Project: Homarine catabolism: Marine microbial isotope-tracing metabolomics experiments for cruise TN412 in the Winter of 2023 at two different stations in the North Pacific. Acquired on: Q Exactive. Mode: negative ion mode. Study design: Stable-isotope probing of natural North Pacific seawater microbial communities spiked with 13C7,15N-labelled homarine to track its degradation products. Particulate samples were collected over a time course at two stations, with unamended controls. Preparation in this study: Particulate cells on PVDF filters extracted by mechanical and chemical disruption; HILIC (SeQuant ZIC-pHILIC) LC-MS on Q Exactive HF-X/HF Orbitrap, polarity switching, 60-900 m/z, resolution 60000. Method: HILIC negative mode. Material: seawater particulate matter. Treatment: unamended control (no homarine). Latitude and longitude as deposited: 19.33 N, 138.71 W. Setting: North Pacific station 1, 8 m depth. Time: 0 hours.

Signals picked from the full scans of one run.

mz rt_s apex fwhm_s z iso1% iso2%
99.008 837 3.3e4 10 - - -
376.860 837 3.1e4 12 - - -
268.925 838 7.9e4 57 - - -
161.045 838 5.1e4 8 - - -
72.992 838 3.6e4 7 - - -
99.044 838 3.0e4 16 - - -
179.055 839 2.0e5 12 - - -
61.027 839 8.3e4 14 - - -
71.013 839 7.6e4 30 - - -
115.003 840 1.5e5 9 - - -
129.091 840 9.3e4 26 - - -
244.906 840 7.4e4 50 - - -
288.887 840 5.0e4 80 - - -
283.629 840 4.1e4 40 - - -
290.902 840 3.1e4 6 - - -
272.019 841 3.2e4 12 - - -
214.081 842 1.5e5 6 - - -
109.040 842 9.9e4 5 - - -
91.029 842 9.5e4 6 - - -
211.277 842 3.2e4 10 - - -
212.132 843 5.2e4 45 - - -
157.011 844 4.6e4 21 - - -
394.851 845 8.4e4 20 - - -
80.011 846 2.1e5 4 - - -
144.975 846 2.0e5 4 - - -
291.896 846 6.3e4 13 - - -
184.967 846 4.3e4 10 - - -
143.070 846 3.1e4 13 - - -
118.941 849 3.0e4 7 - - -
262.908 851 1.4e5 124 - - -
92.024 851 7.0e4 6 - - -
434.843 851 4.7e4 11 - - -
406.902 851 3.6e4 24 - - -
131.035 851 2.7e4 11 - - -
289.033 852 1.3e5 13 - - -
235.121 852 5.5e4 71 - - -
181.014 853 7.5e4 13 - - -
354.878 853 3.6e4 7 - - -
151.039 854 3.6e4 9 - - -
138.940 854 2.2e4 15 - - -
107.035 855 1.4e5 7 - - -
61.005 855 6.3e4 12 - - -
284.268 855 3.4e4 12 - - -
133.032 855 2.5e4 8 - - -
198.968 856 2.5e4 9 - - -
206.046 857 4.2e4 65 - - -
212.877 858 4.6e4 59 - - -
146.024 860 3.6e4 40 - - -
212.134 861 4.2e4 8 - - -
171.138 862 4.9e4 49 - - -
376.860 862 4.1e4 9 - - -
117.091 863 7.3e4 45 - - -
196.935 863 4.2e4 21 - - -
224.930 863 3.7e4 34 - - -
135.970 863 3.0e4 10 - - -
339.904 863 3.0e4 4 - - -
145.051 864 5.2e4 13 - - -
272.019 864 3.9e4 8 - - -
83.024 865 1.5e5 7 - - -
214.081 865 1.3e5 11 - - -
109.040 865 1.3e5 7 - - -
141.000 865 9.4e4 15 - - -
61.027 865 8.8e4 14 - - -
65.013 865 8.2e4 28 - - -
118.008 865 5.6e4 79 - - -
328.925 865 5.4e4 56 - - -
129.055 865 4.9e4 25 - - -
290.902 865 4.3e4 27 - - -
96.008 865 3.7e4 8 - - -
406.902 865 2.8e4 6 - - -
105.045 866 3.7e4 11 - - -
310.878 867 5.0e4 46 - - -
314.886 867 3.5e4 17 - - -
114.935 867 2.9e4 9 - - -
95.024 867 2.7e4 13 - - -
132.056 868 6.7e4 15 - - -
228.070 868 4.5e4 32 - - -
157.011 868 4.3e4 27 - - -
184.967 868 3.6e4 15 - - -
118.040 868 3.2e4 7 - - -
226.920 869 3.8e4 23 - - -
115.003 869 3.0e4 10 - - -
86.024 871 4.2e4 37 - - -
107.035 871 9.3e4 15 - - -
151.039 872 3.5e4 16 - - -
165.019 872 3.2e4 7 - - -
156.942 873 2.1e5 126 - - -
312.012 873 4.7e4 34 - - -
148.112 874 4.7e4 120 - - -
291.895 874 4.2e4 11 - - -
61.017 875 1.3e5 9 - - -
284.268 875 4.5e4 22 - - -
109.941 875 2.8e4 21 - - -
254.919 876 6.2e4 76 - - -
61.004 876 5.2e4 7 - - -
178.933 876 3.1e4 5 - - -
350.870 877 4.6e4 20 - - -
199.170 878 3.9e4 22 - - -
170.996 878 2.8e4 10 - - -
154.947 879 3.2e4 19 - - -
